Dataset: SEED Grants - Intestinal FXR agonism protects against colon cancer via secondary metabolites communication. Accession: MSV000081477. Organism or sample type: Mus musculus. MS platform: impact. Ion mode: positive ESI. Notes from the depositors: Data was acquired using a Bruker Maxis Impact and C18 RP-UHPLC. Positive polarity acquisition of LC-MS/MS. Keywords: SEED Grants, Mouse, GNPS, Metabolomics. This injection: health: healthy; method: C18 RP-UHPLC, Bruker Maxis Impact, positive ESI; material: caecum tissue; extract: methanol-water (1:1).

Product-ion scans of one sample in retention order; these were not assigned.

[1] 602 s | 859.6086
115.0752 (56) 117.0913 (62) 175.1341 (84) 233.1751 (100) 313.1989 (45) 371.2402 (44) 387.2370 (46) 389.2536 (56) 445.2775 (64) 447.2937 (61) 467.3064 (47) 496.8299 (50) 525.3489 (47) 554.8658 (47) 561.3612 (59) 563.3814 (52) 679.4636 (76) 737.5089 (74) 795.5565 (62) 841.9209 (60) 842.2549 (49) 856.5944 (56)

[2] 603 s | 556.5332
97.1042 (14) 211.1348 (7) 219.2121 (8) 223.0607 (6) 254.2465 (19) 254.2811 (32) 266.2840 (73) 267.2884 (21) 270.2804 (14) 284.2967 (86) 284.8137 (17) 285.3035 (18) 302.3094 (15) 308.2980 (9) 311.2818 (8) 326.3033 (18) 415.0606 (6) 502.4924 (10) 520.5129 (49) 538.5198 (100) 539.5225 (29) 540.5322 (6)

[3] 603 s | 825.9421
115.0746 (19) 117.0933 (100) 157.1238 (14) 175.1350 (61) 233.1755 (54) 255.1606 (16) 291.2166 (19) 357.1532 (18) 505.3351 (30) 506.3475 (13) 563.3754 (20) 621.4191 (23) 679.4594 (28) 737.5026 (27) 738.5143 (16) 795.5584 (16) 796.5481 (13) 823.0511 (37) 823.3156 (46) 823.5624 (58) 823.8043 (45) 824.0470 (42)

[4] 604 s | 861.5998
117.0921 (49) 175.1344 (30) 233.1752 (25) 380.2490 (21) 389.2507 (32) 438.2886 (25) 438.7934 (22) 447.2988 (36) 467.3070 (21) 505.3392 (26) 554.3713 (23) 554.8710 (21) 563.3722 (28) 583.3979 (25) 621.4167 (23) 641.4397 (20) 679.4659 (23) 737.5045 (22) 795.5414 (25) 841.9176 (26) 860.0792 (25) 861.5972 (100)

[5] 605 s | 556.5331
93.0724 (9) 95.0890 (13) 164.1558 (6) 245.9939 (8) 254.2465 (15) 254.2843 (7) 264.2730 (15) 266.2846 (53) 267.2889 (24) 268.2927 (6) 282.2813 (22) 284.2966 (98) 285.2944 (6) 302.3227 (9) 308.2994 (11) 326.3108 (7) 467.3236 (6) 502.4943 (9) 520.5176 (27) 521.5131 (22) 538.5205 (100) 539.5280 (37)

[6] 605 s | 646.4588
117.0941 (25) 175.1312 (25) 233.1750 (21) 331.2171 (18) 351.2248 (45) 389.2505 (80) 409.2769 (22) 409.7693 (28) 438.2890 (53) 447.2961 (100) 448.2940 (20) 487.3231 (36) 496.3238 (25) 505.3391 (91) 506.3405 (23) 524.3466 (26) 563.3758 (65) 564.3727 (15) 578.5185 (25) 612.4172 (23) 621.4225 (46) 623.4351 (22)

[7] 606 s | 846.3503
99.0822 (13) 115.0771 (24) 117.0925 (26) 157.1246 (17) 175.1337 (30) 233.1753 (26) 357.1457 (14) 389.2533 (22) 491.3221 (15) 533.3398 (17) 563.3796 (26) 621.4188 (22) 651.4320 (14) 665.4548 (13) 679.4573 (32) 781.5369 (20) 795.5426 (29) 839.5828 (21) 842.2545 (36) 842.5833 (100) 842.9158 (42) 843.2421 (13)

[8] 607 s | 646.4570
117.0915 (31) 175.1373 (37) 233.1757 (33) 331.2112 (34) 380.2478 (44) 389.2513 (67) 390.2575 (46) 409.2693 (45) 409.7745 (35) 438.2922 (41) 447.2963 (100) 448.3011 (27) 467.3117 (49) 496.3230 (27) 503.3232 (25) 505.3388 (57) 506.3413 (33) 563.3786 (70) 578.5117 (28) 583.3997 (20) 603.4059 (21) 621.4252 (66)

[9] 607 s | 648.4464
175.1338 (6) 331.2158 (8) 371.2428 (8) 389.2584 (11) 409.2757 (9) 438.2962 (14) 438.7903 (6) 447.2973 (17) 467.3066 (23) 496.3306 (16) 505.3381 (15) 506.3435 (8) 525.3525 (6) 554.3683 (8) 563.3806 (17) 564.3819 (7) 578.5126 (9) 583.3946 (11) 619.3982 (6) 621.4269 (12) 622.4168 (7) 648.4404 (100)

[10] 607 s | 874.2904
115.0775 (68) 117.0913 (88) 133.0893 (44) 157.1216 (66) 161.1202 (58) 175.1349 (100) 233.1783 (86) 291.2219 (39) 389.2616 (40) 438.2948 (36) 447.2997 (70) 487.3225 (38) 503.3171 (39) 505.3348 (59) 525.3562 (52) 563.3835 (39) 679.4667 (90) 737.5016 (36) 781.5375 (43) 795.5421 (44) 853.5913 (44) 870.5980 (53)

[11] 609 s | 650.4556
115.0758 (7) 175.1326 (13) 186.1288 (9) 233.1750 (18) 371.2421 (11) 381.2562 (8) 389.2517 (29) 409.2646 (11) 447.2940 (24) 467.3118 (15) 503.3262 (8) 505.3380 (16) 525.3600 (12) 553.8654 (13) 563.3874 (10) 584.4036 (8) 621.4170 (17) 622.4348 (8) 641.4433 (8) 648.1069 (97) 648.4456 (100) 648.7728 (67)

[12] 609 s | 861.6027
117.0908 (22) 175.1334 (25) 215.1465 (19) 233.1758 (21) 389.2521 (31) 409.2723 (22) 429.2854 (23) 438.2925 (34) 447.2955 (32) 467.3160 (21) 467.8129 (19) 496.3338 (33) 505.3387 (28) 563.3770 (20) 583.3969 (21) 621.4222 (29) 679.4633 (18) 699.9855 (17) 737.5062 (36) 795.5489 (25) 853.5927 (23) 861.6020 (100)
